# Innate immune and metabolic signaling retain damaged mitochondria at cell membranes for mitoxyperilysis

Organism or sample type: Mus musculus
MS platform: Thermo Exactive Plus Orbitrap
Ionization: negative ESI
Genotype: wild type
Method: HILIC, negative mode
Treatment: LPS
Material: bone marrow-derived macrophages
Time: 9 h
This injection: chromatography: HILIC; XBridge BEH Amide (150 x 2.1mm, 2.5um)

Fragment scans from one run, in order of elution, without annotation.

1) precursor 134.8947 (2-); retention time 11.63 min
# M/Z,Intensity
134.895,1.00
92.025,0.33

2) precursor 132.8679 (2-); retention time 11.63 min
# M/Z,Intensity
132.868,1.00
115.004,0.01

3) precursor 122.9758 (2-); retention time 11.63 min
# M/Z,Intensity
122.976,1.00
79.957,0.63
94.981,0.57
64.970,0.03

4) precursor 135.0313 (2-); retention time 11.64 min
# M/Z,Intensity
135.031,1.00
92.025,0.32

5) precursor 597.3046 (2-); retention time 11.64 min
# M/Z,Intensity
281.249,1.00
152.996,0.55
241.012,0.42
315.049,0.17
78.959,0.12
597.305,0.07

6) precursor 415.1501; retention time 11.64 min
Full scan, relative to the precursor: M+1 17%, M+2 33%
# M/Z,Intensity
346.370,1.00
279.233,0.96
144.964,0.80
272.095,0.77
238.757,0.75
83.116,0.72
156.135,0.70

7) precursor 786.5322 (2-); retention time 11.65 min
# M/Z,Intensity
281.249,1.00
283.264,0.74
152.996,0.73
78.959,0.43
279.233,0.24
96.970,0.08

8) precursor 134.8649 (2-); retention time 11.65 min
# M/Z,Intensity
92.025,1.00
134.865,0.58

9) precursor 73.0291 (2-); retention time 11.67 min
# M/Z,Intensity
73.029,1.00
55.018,0.01

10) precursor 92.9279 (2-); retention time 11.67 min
# M/Z,Intensity
92.928,1.00
93.035,0.12

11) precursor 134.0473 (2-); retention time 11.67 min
# M/Z,Intensity
134.047,1.00
107.036,0.06
92.025,0.05

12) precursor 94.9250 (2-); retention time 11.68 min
# M/Z,Intensity
94.925,1.00
79.957,0.36
76.970,0.02

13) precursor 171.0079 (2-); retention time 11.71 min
# M/Z,Intensity
135.031,1.00
136.863,0.13
127.077,0.11
134.865,0.10

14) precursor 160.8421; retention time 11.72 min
# M/Z,Intensity
160.842,1.00
99.045,0.02
116.929,0.01
57.034,0.01

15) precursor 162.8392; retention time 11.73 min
# M/Z,Intensity
162.839,1.00
119.050,0.01
136.040,0.01

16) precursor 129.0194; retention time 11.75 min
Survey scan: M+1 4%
# M/Z,Intensity
85.029,1.00
129.019,0.09

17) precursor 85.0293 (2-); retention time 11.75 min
# M/Z,Intensity
85.029,1.00
92.894,0.01
73.268,0.01
69.046,0.01

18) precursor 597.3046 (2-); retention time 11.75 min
# M/Z,Intensity
281.249,1.00
152.996,0.60
241.012,0.45
315.049,0.19
78.959,0.13
597.305,0.07

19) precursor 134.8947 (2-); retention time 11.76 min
# M/Z,Intensity
92.025,1.00
134.895,0.10

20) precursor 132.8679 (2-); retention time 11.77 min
# M/Z,Intensity
132.868,1.00
115.004,0.01
71.013,0.01

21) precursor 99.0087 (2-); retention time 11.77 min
# M/Z,Intensity
99.009,1.00
55.018,0.31
57.034,0.03
71.013,0.02

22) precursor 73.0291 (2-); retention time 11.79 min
# M/Z,Intensity
73.029,1.00

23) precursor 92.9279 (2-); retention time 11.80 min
# M/Z,Intensity
92.928,1.00
93.035,0.09
93.029,0.02

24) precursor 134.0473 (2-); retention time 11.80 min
# M/Z,Intensity
134.047,1.00
92.025,0.18
107.036,0.07

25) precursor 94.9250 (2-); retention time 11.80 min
# M/Z,Intensity
94.925,1.00
79.957,0.31
76.970,0.02

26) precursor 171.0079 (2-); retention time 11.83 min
# M/Z,Intensity
135.031,1.00
136.863,0.10
134.866,0.09
127.077,0.08

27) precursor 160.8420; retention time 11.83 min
# M/Z,Intensity
160.842,1.00
99.045,0.02
57.034,0.01

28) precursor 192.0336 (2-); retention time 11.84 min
# M/Z,Intensity
114.056,1.00
192.034,0.07
71.013,0.06

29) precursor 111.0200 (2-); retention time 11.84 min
# M/Z,Intensity
111.020,1.00
67.018,0.03
83.050,0.01
79.957,0.01
91.633,0.01

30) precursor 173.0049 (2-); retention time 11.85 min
# M/Z,Intensity
154.947,1.00
135.031,0.89
111.082,0.31
97.066,0.06
136.863,0.06
129.092,0.06
129.075,0.05
138.860,0.05
87.064,0.05
118.553,0.04

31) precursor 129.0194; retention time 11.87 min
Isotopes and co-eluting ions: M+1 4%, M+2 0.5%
# M/Z,Intensity
85.029,1.00
129.019,0.09

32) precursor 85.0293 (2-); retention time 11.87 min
# M/Z,Intensity
85.029,1.00
57.648,0.01
100.060,0.01
71.530,0.01
54.736,0.01
76.121,0.01

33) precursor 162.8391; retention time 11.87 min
# M/Z,Intensity
162.839,1.00
119.050,0.01

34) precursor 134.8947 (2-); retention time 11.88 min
# M/Z,Intensity
92.025,1.00
134.895,0.07

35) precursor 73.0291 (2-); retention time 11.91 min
# M/Z,Intensity
73.029,1.00

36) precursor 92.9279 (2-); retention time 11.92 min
# M/Z,Intensity
92.928,1.00
93.035,0.10
93.029,0.02

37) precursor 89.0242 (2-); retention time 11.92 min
# M/Z,Intensity
89.024,1.00
71.013,0.03
87.009,0.02

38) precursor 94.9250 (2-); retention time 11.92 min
# M/Z,Intensity
94.925,1.00
79.957,0.34
76.970,0.02

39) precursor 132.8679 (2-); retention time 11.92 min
# M/Z,Intensity
132.868,1.00
115.004,0.01
63.571,0.01
71.013,0.01

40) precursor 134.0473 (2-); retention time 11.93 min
# M/Z,Intensity
134.047,1.00
92.025,0.34
107.036,0.07

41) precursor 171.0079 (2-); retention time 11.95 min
# M/Z,Intensity
135.031,1.00
136.863,0.07
127.076,0.04

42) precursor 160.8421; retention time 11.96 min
# M/Z,Intensity
160.842,1.00
99.045,0.03
57.034,0.02
59.013,0.01
101.024,0.01

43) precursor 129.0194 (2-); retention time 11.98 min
# M/Z,Intensity
85.029,1.00
129.019,0.09

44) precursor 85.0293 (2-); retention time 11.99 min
# M/Z,Intensity
85.029,1.00
80.867,0.01
73.731,0.01
80.453,0.01
80.532,0.01
92.496,0.01
80.051,0.01

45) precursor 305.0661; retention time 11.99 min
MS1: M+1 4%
# M/Z,Intensity
135.051,1.00
134.047,0.73
143.065,0.24
135.044,0.21
100.023,0.19
149.088,0.16
74.089,0.15
70.053,0.13
55.937,0.11

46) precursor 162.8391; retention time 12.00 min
# M/Z,Intensity
162.839,1.00
119.050,0.01

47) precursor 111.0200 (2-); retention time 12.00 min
# M/Z,Intensity
111.020,1.00
67.018,0.03
91.632,0.02

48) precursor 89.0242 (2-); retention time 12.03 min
# M/Z,Intensity
89.024,1.00
71.014,0.02
87.009,0.02

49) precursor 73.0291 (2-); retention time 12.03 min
# M/Z,Intensity
73.029,1.00

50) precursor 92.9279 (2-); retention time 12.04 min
# M/Z,Intensity
92.928,1.00
93.035,0.12

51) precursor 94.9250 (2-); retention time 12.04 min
# M/Z,Intensity
94.925,1.00
79.957,0.60

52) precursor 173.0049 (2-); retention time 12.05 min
# M/Z,Intensity
135.031,1.00
111.082,0.59
129.075,0.53
154.947,0.50
86.061,0.32
87.064,0.29
58.029,0.26
155.055,0.11
97.066,0.10
85.029,0.08
129.092,0.07
59.013,0.07
131.054,0.07
129.056,0.07

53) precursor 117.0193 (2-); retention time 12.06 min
# M/Z,Intensity
73.029,1.00
117.019,0.33
99.009,0.10

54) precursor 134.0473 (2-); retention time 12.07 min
# M/Z,Intensity
134.047,1.00
107.036,0.06
92.025,0.05
62.424,0.01

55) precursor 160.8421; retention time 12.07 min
# M/Z,Intensity
160.842,1.00
99.045,0.02
57.034,0.02
101.024,0.01
59.013,0.01

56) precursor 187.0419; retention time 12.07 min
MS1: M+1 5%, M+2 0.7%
# M/Z,Intensity
187.042,1.00
115.021,0.31
71.013,0.02

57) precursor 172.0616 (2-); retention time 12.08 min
# M/Z,Intensity
86.061,1.00
128.072,0.85
172.062,0.67
58.029,0.47
130.051,0.33
84.045,0.29
154.051,0.20
69.034,0.11
110.061,0.11
136.863,0.07
72.045,0.07
112.041,0.06
134.865,0.05
71.050,0.05

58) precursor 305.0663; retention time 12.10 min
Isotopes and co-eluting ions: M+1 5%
# M/Z,Intensity
135.051,1.00
134.048,0.88
270.236,0.32
158.832,0.25
92.046,0.25
173.975,0.25
71.018,0.19

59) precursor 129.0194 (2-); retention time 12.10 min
# M/Z,Intensity
85.029,1.00
129.019,0.10

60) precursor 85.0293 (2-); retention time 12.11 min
# M/Z,Intensity
85.029,1.00
59.675,0.01
55.384,0.01
